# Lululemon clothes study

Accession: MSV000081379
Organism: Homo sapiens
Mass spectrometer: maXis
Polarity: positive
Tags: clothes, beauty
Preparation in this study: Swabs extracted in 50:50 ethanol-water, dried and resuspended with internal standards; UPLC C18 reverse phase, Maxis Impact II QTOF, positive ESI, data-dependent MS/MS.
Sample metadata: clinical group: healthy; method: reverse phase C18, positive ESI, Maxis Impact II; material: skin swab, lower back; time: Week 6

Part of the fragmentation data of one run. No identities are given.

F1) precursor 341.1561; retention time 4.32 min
BEGIN PEAKS
133.0757 (239)
195.1248 (113)
236.0532 (138)
245.0751 (157)
264.9021 (251)
291.0861 (126)
291.1099 (50)
299.8974 (220)
301.1402 (119)
301.2854 (38)
324.0911 (126)
329.9894 (94)
330.3875 (251)
332.3777 (226)
334.1409 (195)
339.2054 (82)
341.1592 (999)
END PEAKS

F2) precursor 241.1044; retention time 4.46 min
BEGIN PEAKS
140.9849 (205)
185.9064 (260)
188.9135 (197)
192.9420 (315)
205.0628 (110)
206.9292 (189)
213.9257 (236)
222.0909 (275)
233.9258 (79)
241.1049 (999)
END PEAKS

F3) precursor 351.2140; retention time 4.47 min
BEGIN PEAKS
123.0448 (212)
164.8492 (189)
187.1167 (228)
239.8598 (236)
257.1615 (165)
298.8333 (205)
305.1768 (228)
323.9117 (126)
332.9123 (79)
333.0685 (173)
333.2903 (165)
335.2017 (157)
341.1528 (322)
349.1897 (126)
349.2372 (205)
351.2107 (999)
END PEAKS

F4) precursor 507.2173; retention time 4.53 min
BEGIN PEAKS
263.1678 (43)
264.3127 (45)
265.1039 (999)
266.1060 (116)
267.1068 (106)
321.0075 (48)
321.1288 (45)
354.6577 (52)
388.3544 (42)
413.9625 (65)
420.9283 (42)
428.8683 (42)
441.3918 (45)
480.4961 (43)
487.2598 (63)
498.4895 (68)
499.3880 (48)
END PEAKS

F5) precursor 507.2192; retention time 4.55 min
BEGIN PEAKS
135.0864 (159)
184.0696 (217)
194.0496 (195)
205.1165 (195)
255.0893 (224)
259.1255 (138)
265.1031 (999)
265.2327 (210)
266.1057 (362)
267.1074 (210)
321.1714 (195)
326.1118 (210)
337.0557 (181)
341.0932 (210)
342.8387 (159)
348.9834 (224)
351.0027 (195)
356.1290 (224)
368.8493 (145)
396.1159 (195)
402.9425 (319)
427.0213 (166)
435.0672 (224)
449.0010 (217)
452.3324 (210)
452.9382 (217)
455.5358 (166)
460.8729 (253)
462.2976 (174)
474.7246 (181)
480.5742 (246)
488.8256 (239)
489.2660 (195)
498.4939 (159)
498.7025 (210)
505.3560 (203)
END PEAKS

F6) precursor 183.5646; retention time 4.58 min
BEGIN PEAKS
100.9909 (126)
113.9628 (147)
122.9916 (147)
124.9896 (251)
143.0013 (595)
145.0197 (322)
148.9759 (82)
161.0094 (442)
162.0204 (104)
163.0261 (431)
163.0538 (136)
164.0343 (186)
168.9550 (136)
172.0577 (999)
173.1535 (207)
178.9799 (104)
179.0211 (546)
179.0679 (164)
181.0360 (257)
181.0640 (644)
182.0596 (136)
END PEAKS

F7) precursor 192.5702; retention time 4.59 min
BEGIN PEAKS
92.9638 (386)
117.0857 (373)
141.0011 (253)
142.9993 (186)
144.0108 (133)
150.9733 (373)
160.0921 (293)
163.0303 (853)
164.0547 (386)
165.8143 (480)
172.0570 (999)
174.9743 (346)
176.9763 (360)
179.0066 (293)
181.0617 (480)
183.0579 (519)
184.9935 (519)
END PEAKS

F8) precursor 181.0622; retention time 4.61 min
BEGIN PEAKS
99.1206 (207)
143.0005 (431)
148.9834 (241)
159.9714 (413)
161.0108 (810)
163.0298 (379)
163.0591 (448)
165.0077 (362)
172.0340 (740)
172.0583 (999)
173.0568 (465)
178.0170 (293)
179.0217 (706)
179.1507 (500)
181.0601 (947)
END PEAKS

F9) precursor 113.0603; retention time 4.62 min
BEGIN PEAKS
97.0636 (80)
113.0604 (999)
END PEAKS

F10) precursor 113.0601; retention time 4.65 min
BEGIN PEAKS
106.7488 (340)
113.0594 (999)
END PEAKS

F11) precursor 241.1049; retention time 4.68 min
BEGIN PEAKS
85.1038 (229)
113.0592 (229)
125.1367 (245)
165.1281 (152)
179.0336 (203)
189.1161 (271)
222.9435 (339)
241.1043 (999)
END PEAKS

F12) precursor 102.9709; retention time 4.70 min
BEGIN PEAKS
84.9625 (999)
99.5295 (309)
END PEAKS

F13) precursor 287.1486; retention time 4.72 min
BEGIN PEAKS
88.0424 (256)
97.1027 (248)
113.0416 (396)
113.0591 (999)
155.1024 (239)
235.0815 (124)
240.2138 (339)
240.2267 (198)
240.2338 (339)
241.2270 (281)
245.0692 (215)
246.8995 (124)
253.1405 (215)
269.9241 (223)
285.2895 (388)
287.1518 (157)
END PEAKS

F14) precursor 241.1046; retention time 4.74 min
BEGIN PEAKS
101.0631 (222)
113.0595 (190)
125.0965 (238)
152.1527 (373)
211.0719 (230)
220.1333 (238)
222.9433 (159)
241.1024 (999)
END PEAKS

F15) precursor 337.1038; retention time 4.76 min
BEGIN PEAKS
99.0811 (138)
140.0690 (123)
202.1531 (159)
203.9295 (239)
212.9687 (203)
219.1332 (166)
238.1820 (101)
252.1090 (275)
269.1332 (188)
295.1852 (181)
303.1591 (174)
306.2112 (195)
306.6819 (224)
311.0497 (181)
316.8826 (166)
318.1459 (174)
318.8745 (174)
324.9594 (188)
335.1765 (224)
335.2056 (195)
337.1031 (999)
END PEAKS

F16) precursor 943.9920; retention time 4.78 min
BEGIN PEAKS
293.1972 (156)
414.1173 (130)
435.1183 (243)
446.1205 (139)
447.1348 (209)
449.1458 (191)
499.9811 (235)
503.0584 (269)
632.7430 (200)
636.3298 (209)
692.3068 (226)
706.7914 (122)
773.7895 (191)
781.6591 (139)
804.6763 (156)
839.5916 (200)
842.5255 (52)
868.7385 (226)
879.5192 (113)
886.6681 (130)
903.3138 (182)
941.5009 (165)
943.9896 (999)
END PEAKS

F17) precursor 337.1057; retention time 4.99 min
BEGIN PEAKS
132.0487 (47)
136.0560 (150)
245.0587 (260)
257.1870 (197)
259.0780 (244)
280.8827 (244)
287.8373 (189)
288.8891 (338)
297.0595 (197)
298.8814 (212)
308.1761 (79)
319.1801 (260)
329.8851 (307)
335.2054 (205)
337.1053 (999)
END PEAKS

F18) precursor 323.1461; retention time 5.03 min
BEGIN PEAKS
166.0891 (130)
230.0736 (118)
237.1288 (61)
260.8665 (130)
300.9128 (138)
323.1461 (999)
END PEAKS

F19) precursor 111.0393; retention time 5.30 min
BEGIN PEAKS
79.0162 (697)
91.0270 (813)
94.0479 (999)
99.0139 (790)
99.8832 (349)
END PEAKS

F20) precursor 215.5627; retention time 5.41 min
BEGIN PEAKS
105.0329 (999)
125.1611 (49)
169.0742 (227)
174.9796 (219)
178.9854 (187)
182.9879 (171)
197.0071 (219)
204.0542 (227)
END PEAKS

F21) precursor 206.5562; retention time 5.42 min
BEGIN PEAKS
83.0731 (55)
105.0320 (999)
106.0369 (213)
126.9005 (55)
149.0976 (139)
151.1105 (240)
160.9905 (166)
161.9978 (231)
164.9795 (250)
179.0006 (703)
195.0609 (305)
196.8954 (222)
197.0120 (472)
204.0498 (314)
END PEAKS

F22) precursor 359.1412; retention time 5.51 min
BEGIN PEAKS
157.1203 (236)
163.0641 (165)
175.0772 (150)
240.8970 (228)
241.8561 (157)
253.2038 (197)
262.1769 (220)
277.2164 (94)
280.8957 (165)
294.2172 (157)
297.2102 (142)
306.1270 (205)
311.0421 (346)
311.1791 (252)
317.9997 (212)
323.1162 (236)
323.2558 (236)
329.1690 (150)
340.2408 (126)
341.0163 (181)
341.1323 (999)
342.1021 (157)
342.1352 (165)
343.1212 (268)
357.2154 (338)
359.1436 (834)
END PEAKS

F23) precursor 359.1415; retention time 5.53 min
BEGIN PEAKS
105.0332 (674)
135.1143 (799)
136.9212 (649)
138.9138 (649)
154.9334 (749)
156.9080 (400)
163.0792 (699)
172.9465 (599)
208.9649 (325)
275.1510 (649)
276.1561 (400)
298.0483 (549)
305.1018 (699)
319.0622 (899)
323.2627 (250)
329.9315 (450)
335.1245 (625)
339.3705 (150)
339.4109 (574)
341.0733 (625)
341.1346 (999)
341.2257 (350)
343.1323 (799)
344.1344 (949)
350.1788 (674)
350.3949 (824)
357.1566 (525)
357.2349 (525)
357.2801 (774)
END PEAKS

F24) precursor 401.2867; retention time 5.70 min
BEGIN PEAKS
154.9265 (74)
157.1005 (78)
224.1137 (97)
227.0569 (78)
245.0383 (84)
247.1501 (123)
257.1296 (136)
266.9486 (65)
283.0799 (87)
303.1487 (78)
311.9986 (84)
337.9932 (97)
350.8059 (39)
357.2244 (84)
372.1852 (139)
381.1986 (49)
384.2960 (68)
399.1270 (84)
401.2878 (999)
END PEAKS

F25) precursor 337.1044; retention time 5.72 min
BEGIN PEAKS
89.0619 (247)
177.0962 (238)
178.0941 (302)
195.1240 (348)
210.8579 (192)
219.0533 (192)
229.1953 (229)
269.1002 (275)
279.1963 (238)
299.9047 (284)
303.1553 (284)
313.2237 (156)
335.2745 (156)
337.1060 (999)
END PEAKS

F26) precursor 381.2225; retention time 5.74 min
BEGIN PEAKS
92.0312 (38)
136.9191 (192)
169.1573 (211)
197.0493 (102)
231.1926 (186)
238.2586 (173)
251.1800 (141)
270.8705 (115)
305.1072 (102)
308.2740 (179)
310.8387 (141)
345.2441 (128)
352.8714 (109)
363.1391 (96)
364.1457 (96)
365.1456 (83)
369.3972 (166)
379.2684 (154)
381.2242 (999)
END PEAKS

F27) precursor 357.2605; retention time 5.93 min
BEGIN PEAKS
174.1403 (140)
207.0493 (109)
221.9868 (140)
262.9158 (135)
275.1974 (94)
289.1460 (88)
292.1575 (125)
293.2096 (99)
296.2976 (125)
298.9293 (146)
305.0930 (198)
311.1580 (99)
311.2177 (140)
316.0282 (203)
319.2331 (94)
321.1681 (198)
324.2268 (78)
328.3709 (130)
344.8812 (146)
349.7096 (130)
352.3736 (135)
355.1513 (187)
355.2392 (83)
355.2730 (130)
357.2601 (999)
END PEAKS

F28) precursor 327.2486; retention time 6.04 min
BEGIN PEAKS
142.9400 (164)
181.0805 (123)
215.0282 (116)
224.8865 (150)
242.2840 (164)
269.0971 (185)
293.1562 (55)
296.2946 (164)
298.6991 (164)
308.9073 (185)
309.2153 (89)
309.2469 (192)
310.3027 (178)
325.1674 (150)
327.2488 (999)
END PEAKS

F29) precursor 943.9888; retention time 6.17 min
BEGIN PEAKS
115.0821 (80)
206.9669 (187)
233.2902 (89)
258.8766 (125)
259.0849 (214)
279.1470 (205)
327.0633 (134)
405.2942 (223)
417.1670 (187)
443.2235 (196)
452.1606 (259)
477.0204 (143)
480.1441 (98)
485.0089 (330)
523.2504 (250)
567.2509 (294)
568.2759 (178)
651.8007 (205)
653.0724 (134)
660.4317 (161)
706.7500 (241)
712.9951 (89)
732.3909 (152)
828.2520 (223)
842.9023 (187)
855.7576 (125)
873.3181 (205)
923.9979 (98)
941.4715 (259)
941.5265 (187)
943.9980 (999)
END PEAKS

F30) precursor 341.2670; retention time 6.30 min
BEGIN PEAKS
144.9301 (74)
155.0825 (174)
163.1099 (37)
186.1018 (124)
227.2007 (93)
234.9013 (105)
262.2705 (105)
271.1359 (130)
283.2202 (155)
289.0852 (199)
306.2525 (99)
321.1682 (136)
339.1523 (143)
339.2461 (155)
339.3048 (56)
341.2651 (999)
END PEAKS

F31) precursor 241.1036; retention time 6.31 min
BEGIN PEAKS
109.9824 (411)
158.1254 (118)
165.0844 (450)
219.1947 (392)
241.1012 (999)
END PEAKS

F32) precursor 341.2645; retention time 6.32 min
BEGIN PEAKS
97.0595 (93)
111.0837 (82)
132.0052 (118)
142.9280 (107)
162.9930 (61)
252.2699 (36)
295.2293 (72)
296.2396 (100)
303.3669 (82)
325.1744 (93)
329.1836 (79)
339.1476 (122)
339.1765 (72)
339.2488 (136)
341.2660 (999)
END PEAKS

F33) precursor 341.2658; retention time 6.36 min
BEGIN PEAKS
119.0007 (178)
163.0846 (208)
231.9776 (54)
242.8982 (64)
243.1931 (158)
290.7165 (45)
295.2466 (139)
298.9607 (94)
305.2848 (79)
310.8178 (89)
315.8835 (139)
325.2070 (109)
325.2716 (74)
339.1145 (104)
339.1505 (317)
339.2548 (223)
339.3419 (119)
341.2679 (999)
END PEAKS

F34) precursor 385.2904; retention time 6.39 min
BEGIN PEAKS
114.0544 (128)
190.9535 (305)
215.9987 (134)
248.2814 (110)
260.9082 (122)
261.0658 (183)
271.1885 (122)
312.8009 (37)
351.1516 (134)
365.2673 (140)
368.9647 (104)
369.1650 (134)
370.1706 (122)
374.9601 (140)
385.2911 (999)
END PEAKS

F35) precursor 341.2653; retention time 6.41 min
BEGIN PEAKS
119.0919 (90)
142.9400 (107)
163.0718 (192)
195.1389 (226)
205.1568 (175)
265.2591 (215)
272.7913 (34)
275.1877 (102)
302.9751 (147)
318.1349 (107)
329.1620 (147)
332.0551 (130)
339.1546 (215)
339.2499 (164)
341.2640 (999)
END PEAKS

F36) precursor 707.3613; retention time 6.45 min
BEGIN PEAKS
125.0966 (233)
168.9345 (164)
179.0574 (172)
191.1012 (190)
210.9852 (155)
250.1394 (250)
309.1276 (164)
315.1722 (138)
319.2867 (155)
337.1075 (181)
339.2572 (190)
351.1451 (241)
355.1757 (327)
369.1330 (129)
389.0929 (138)
391.2012 (129)
393.2245 (172)
398.2200 (241)
401.1663 (207)
413.1893 (215)
438.7935 (164)
483.2462 (198)
515.8456 (190)
587.4020 (172)
588.4197 (301)
603.4194 (121)
605.4218 (198)
606.4218 (198)
628.3965 (146)
650.0767 (319)
661.0239 (250)
661.8638 (172)
695.9997 (224)
700.3514 (258)
703.3481 (233)
707.3560 (999)
END PEAKS

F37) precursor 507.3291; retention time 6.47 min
BEGIN PEAKS
90.0098 (94)
133.0829 (107)
207.0295 (63)
223.0655 (157)
258.2549 (112)
269.2049 (130)
270.9165 (184)
288.8959 (67)
319.0522 (76)
320.9759 (54)
321.0901 (76)
321.7184 (76)
371.1562 (76)
377.8775 (139)
407.1840 (81)
411.3377 (49)
412.1620 (58)
420.7247 (107)
421.2150 (81)
422.2375 (67)
439.8625 (85)
443.2730 (152)
463.2798 (94)
472.7233 (125)
473.2907 (107)
479.7943 (116)
482.1134 (103)
489.9590 (107)
491.0616 (90)
503.5853 (54)
505.2626 (90)
505.3226 (112)
505.3835 (112)
507.3299 (999)
END PEAKS

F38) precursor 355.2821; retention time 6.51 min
BEGIN PEAKS
81.0634 (160)
90.9740 (168)
95.0201 (168)
99.8953 (46)
217.1446 (175)
218.9384 (153)
273.1268 (76)
283.1567 (168)
288.9194 (145)
307.1734 (168)
309.1381 (153)
310.3087 (168)
311.2249 (168)
313.2166 (92)
328.8693 (175)
352.9162 (214)
355.2849 (999)
END PEAKS

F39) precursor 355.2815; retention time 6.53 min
BEGIN PEAKS
201.2507 (50)
283.1635 (124)
295.2260 (223)
331.1704 (256)
332.1714 (339)
338.8614 (173)
353.1490 (405)
353.2269 (190)
353.2674 (91)
353.6837 (140)
355.2837 (999)
END PEAKS

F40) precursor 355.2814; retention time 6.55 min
BEGIN PEAKS
113.0696 (168)
183.9617 (50)
189.0419 (294)
190.0509 (50)
205.0397 (243)
228.1291 (185)
248.9312 (160)
261.2233 (227)
301.1681 (193)
305.1522 (269)
307.2639 (218)
311.0070 (118)
321.1146 (118)
330.1343 (235)
332.1601 (285)
339.2827 (134)
353.1629 (235)
355.2828 (999)
END PEAKS
